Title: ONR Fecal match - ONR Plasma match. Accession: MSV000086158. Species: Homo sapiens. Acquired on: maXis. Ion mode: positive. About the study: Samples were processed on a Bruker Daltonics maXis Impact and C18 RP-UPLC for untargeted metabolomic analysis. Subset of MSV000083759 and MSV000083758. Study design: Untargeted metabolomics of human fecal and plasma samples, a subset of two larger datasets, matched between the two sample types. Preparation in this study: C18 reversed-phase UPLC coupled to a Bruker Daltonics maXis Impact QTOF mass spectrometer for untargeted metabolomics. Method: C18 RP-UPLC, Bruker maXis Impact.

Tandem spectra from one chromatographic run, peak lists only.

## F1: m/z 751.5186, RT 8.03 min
S (>50%)	751.521
W (<15%)	343.217 / 425.286

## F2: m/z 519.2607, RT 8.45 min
S (>50%)	519.261
W (<15%)	307.109 / 363.174 / 364.171 / 516.373 / 517.360

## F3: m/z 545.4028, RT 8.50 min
S (>50%)	545.402
W (<15%)	485.256

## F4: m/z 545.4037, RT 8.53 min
S (>50%)	545.402
W (<15%)	90.976

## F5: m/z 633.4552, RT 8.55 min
S (>50%)	633.454
W (<15%)	343.220 / 344.223 / 345.232

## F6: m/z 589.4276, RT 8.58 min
S (>50%)	587.552 / 589.427
W (<15%)	345.239 / 587.484

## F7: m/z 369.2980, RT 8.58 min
S (>50%)	369.297
W (<15%)	80.947 / 317.199

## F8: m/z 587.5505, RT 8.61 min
S (>50%)	587.546
W (<15%)	80.949

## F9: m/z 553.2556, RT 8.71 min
S (>50%)	550.628 / 551.631 / 553.255
W (<15%)	128.953 / 298.346 / 419.185 / 420.184 / 472.374 / 551.345

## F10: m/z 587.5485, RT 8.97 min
S (>50%)	587.546
W (<15%)	585.381

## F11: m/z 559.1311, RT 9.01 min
S (>50%)	559.132
W (<15%)	90.978 / 224.066 / 225.062 / 227.051 / 283.048 / 301.205 / 357.065 / 373.097

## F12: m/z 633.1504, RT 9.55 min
S (>50%)	633.149
W (<15%)	223.066 / 225.058 / 237.107 / 242.846 / 253.141 / 281.053 / 286.007 / 287.007 / 299.062 / 301.059 / 329.246 / 355.069 / 356.073 / 357.071 / 358.071 / 373.096 / 631.529

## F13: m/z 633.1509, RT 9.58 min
S (>50%)	633.150
W (<15%)	184.885 / 209.078 / 223.065 / 225.040 / 281.050 / 287.006 / 297.087 / 299.058 / 300.061 / 301.058 / 355.071 / 356.071 / 357.067 / 358.063 / 372.103 / 373.094 / 631.440

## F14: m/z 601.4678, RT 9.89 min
S (>50%)	601.465
W (<15%)	184.889 / 196.863 / 599.465

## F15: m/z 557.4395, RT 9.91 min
S (>50%)	557.438
W (<15%)	184.886 / 284.814 / 342.772 / 555.402

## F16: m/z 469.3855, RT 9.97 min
S (>50%)	469.386
W (<15%)	162.906 / 175.031 / 181.081 / 184.885 / 329.162

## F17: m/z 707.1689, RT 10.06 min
S (>50%)	707.169
W (<15%)	223.060 / 281.049 / 284.812 / 285.009 / 287.009 / 301.056 / 346.790 / 355.070 / 356.069 / 357.064 / 361.026 / 372.104 / 431.087 / 447.118

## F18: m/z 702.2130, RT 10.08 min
S (>50%)	223.063 / 355.069
M (15-50%)	225.043 / 281.048 / 285.008 / 297.083 / 299.061 / 341.018 / 356.070 / 357.069 / 359.026 / 371.105 / 429.089
W (<15%)	167.056 / 224.064 / 266.999 / 360.031 / 430.087

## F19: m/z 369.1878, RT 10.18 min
S (>50%)	284.296
M (15-50%)	109.105 / 123.041 / 179.102 / 184.885 / 251.126 / 285.302

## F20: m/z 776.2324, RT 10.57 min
S (>50%)	299.060 / 355.068
M (15-50%)	223.063 / 266.996 / 281.053 / 285.009 / 341.015 / 356.070 / 357.065 / 359.026 / 371.100 / 429.088 / 445.116
W (<15%)	73.047 / 149.044 / 282.051 / 301.061 / 430.093

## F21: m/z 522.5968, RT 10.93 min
S (>50%)	522.599
W (<15%)	123.043 / 123.081 / 179.102 / 190.900 / 207.097 / 209.077 / 221.115 / 223.096 / 233.114 / 235.131 / 265.106 / 270.314 / 279.119 / 519.339

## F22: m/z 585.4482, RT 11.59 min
S (>50%)	585.450
W (<15%)	80.947 / 123.041 / 181.082 / 195.098 / 197.079 / 209.076 / 235.129 / 237.111 / 529.407 / 582.372 / 583.271 / 583.370 / 583.400 / 583.479

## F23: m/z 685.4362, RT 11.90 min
S (>50%)	685.436

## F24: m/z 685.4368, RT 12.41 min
S (>50%)	685.433
W (<15%)	80.949 / 123.042 / 158.963 / 175.028 / 179.067 / 181.083 / 193.086 / 197.077 / 216.922 / 237.105 / 287.077 / 683.622

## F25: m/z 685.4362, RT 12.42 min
S (>50%)	685.438
W (<15%)	107.964 / 179.102 / 197.077 / 205.044 / 209.076 / 216.923 / 221.111 / 223.088 / 226.952 / 253.136 / 295.154 / 311.142 / 311.297 / 383.176 / 683.371 / 683.620

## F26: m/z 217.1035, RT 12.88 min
S (>50%)	217.104
M (15-50%)	80.948
W (<15%)	159.090

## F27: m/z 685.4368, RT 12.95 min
S (>50%)	685.436
M (15-50%)	123.041
W (<15%)	64.976 / 90.975 / 107.963 / 137.059 / 158.964 / 179.065 / 181.083 / 216.923 / 218.920 / 226.950 / 237.109 / 253.103 / 329.155 / 385.184 / 683.332 / 683.643

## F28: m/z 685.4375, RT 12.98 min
S (>50%)	685.441
W (<15%)	132.985 / 137.056 / 181.084 / 195.098 / 197.078 / 216.922 / 221.115 / 223.093 / 243.942 / 311.183 / 381.190 / 425.174 / 683.437

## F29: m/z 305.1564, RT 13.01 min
S (>50%)	305.156
W (<15%)	167.994 / 303.139
